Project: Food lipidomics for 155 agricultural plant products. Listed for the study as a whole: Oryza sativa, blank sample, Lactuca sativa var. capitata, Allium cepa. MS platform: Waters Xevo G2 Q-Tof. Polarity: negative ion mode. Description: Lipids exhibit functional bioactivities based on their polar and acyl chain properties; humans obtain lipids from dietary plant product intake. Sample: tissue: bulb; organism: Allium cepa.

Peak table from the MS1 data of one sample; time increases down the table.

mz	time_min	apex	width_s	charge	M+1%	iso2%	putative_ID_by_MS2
983.598	3.71	1.9e3	5	-	-	-
774.532	3.73	1.8e3	4	-	-	-
728.532	3.73	1.4e3	7	-	-	-
746.537	3.73	9.0e2	4	-	-	-
844.539	3.73	7.2e2	8	-	-	-
888.519	3.73	7.2e2	3	-	-	-
826.487	3.73	7.1e2	3	-	-	-
764.507	3.74	1.5e3	4	-	-	-
791.528	3.74	8.5e2	4	-	-	-
744.568	3.74	8.2e2	3	-	-	-
758.540	3.76	1.5e4	4	1	38	13
712.536	3.76	7.1e3	4	1	41	11
775.530	3.76	4.7e3	4	-	-	-
859.531	3.76	2.5e3	5	1	65	22
810.500	3.76	2.2e3	4	-	-	-
778.564	3.78	5.0e3	5	1	51	-
748.508	3.78	4.8e3	5	1	44	49
732.562	3.78	4.5e3	5	1	36	6
872.517	3.78	3.2e3	4	-	-	-
819.519	3.78	3.1e3	4	1	64	-
892.541	3.78	1.4e3	4	-	-	-
768.536	3.79	2.8e3	6	-	-	-
830.523	3.79	1.5e3	5	-	-	-
1460.044	3.79	1.3e3	3	-	-	-
736.493	3.80	2.7e3	4	1	32	-
795.559	3.80	1.7e3	5	1	66	-
770.537	3.80	9.4e2	4	-	-	-
1492.022	3.80	8.0e2	4	-	-	-
745.500	3.81	2.0e4	4	1	44	12	PG 34:2, C40H75O10P [M-H]-
736.485	3.81	1.5e3	4	1	57	-
824.538	3.82	1.8e3	4	1	62	-
843.466	3.82	1.5e3	5	-	-	-
716.523	3.84	4.4e3	4	1	40	17
709.479	3.85	5.1e3	6	1	44	9
742.536	3.85	4.0e3	7	1	53	18
847.531	3.85	2.2e3	3	-	-	-
771.512	3.85	1.2e3	4	1	53	-
776.549	3.86	3.0e3	4	-	-	-
777.549	3.87	4.1e3	4	1	44	-
766.522	3.87	2.8e3	3	1	34	29
730.544	3.87	2.5e3	3	1	46	-
793.541	3.87	1.5e3	4	1	48	-
180.839	3.87	1.2e3	6	-	-	-
828.512	3.87	1.2e3	4	-	-	-
890.530	3.87	1.1e3	3	1	57	50
719.480	3.87	7.2e2	5	1	59	-
760.555	3.87	7.9e3	5	1	45	12
985.604	3.87	7.5e3	4	1	46	19
750.527	3.87	3.4e3	5	1	46	46
874.537	3.87	2.0e3	3	1	61	-
975.585	3.87	1.1e3	4	-	-	-
714.551	3.89	2.7e3	6	1	54	-
176.846	3.89	1.1e3	6	-	-	-
1551.100	3.89	1.0e3	6	1	126	72
835.532	3.91	2.8e4	5	1	46	13	PI 34:1, C43H81O13P [M-H]-
812.526	3.91	1.4e3	9	-	-	-
1551.074	3.91	9.4e2	6	-	-	-
1002.595	3.91	8.2e2	6	-	-	-
933.497	3.92	1.7e3	4	1	48	-
158.974	3.93	1.1e3	9	-	-	-
721.501	3.94	1.4e3	4	-	-	-
838.527	3.94	9.9e2	5	-	-	-
801.551	3.95	1.3e3	4	-	-	-
691.433	3.95	8.0e2	7	-	-	-
383.355	3.96	2.8e3	4	1	27	-
712.491	3.96	2.6e3	5	1	49	-
800.550	3.96	1.2e3	7	-	-	-
821.542	3.98	2.3e3	5	1	77	-
861.545	3.98	1.6e3	5	1	74	-
816.526	3.98	1.1e3	4	1	47	-
811.510	3.98	7.2e2	4	-	-	-
738.508	4.00	2.6e4	5	1	53	13	PE 36:4, C41H74NO8P [M-H]-
826.559	4.00	1.7e4	8	1	55	17
685.480	4.00	4.1e3	7	1	42	-
1478.013	4.00	7.7e2	5	1	127	-
747.517	4.02	6.7e3	5	1	34	-	PG 34:1, C40H77O10P [M-H]-
1521.065	4.02	1.4e3	5	-	-	-
700.490	4.02	1.1e3	7	1	34	-
876.559	4.04	9.5e2	5	-	-	-
716.566	4.04	8.7e2	5	-	-	-
816.540	4.04	8.1e2	6	-	-	-
961.610	4.05	8.0e3	5	1	58	12
762.572	4.05	2.5e3	4	-	-	-
752.543	4.05	1.4e3	5	1	41	32
779.561	4.05	1.1e3	4	-	-	-
915.609	4.05	8.6e2	4	-	-	-
951.581	4.07	1.6e3	5	1	42	-
842.547	4.07	7.6e2	3	-	-	-
711.498	4.09	4.1e3	7	-	-	-
726.510	4.09	2.2e3	4	1	47	-
814.552	4.10	1.2e3	13	1	41	-
987.626	4.12	9.1e3	4	1	59	18
977.594	4.12	2.0e3	4	1	48	57
814.565	4.12	1.2e3	5	-	-	-
1039.592	4.12	9.0e2	3	-	-	-
941.622	4.13	1.2e3	5	-	-	-
1004.620	4.13	9.4e2	3	1	72	-
158.975	4.13	8.5e2	6	-	-	-
792.535	4.15	7.7e2	5	-	-	-
714.508	4.19	4.3e4	5	1	43	11	PE 34:2, C39H74NO8P [M-H]-
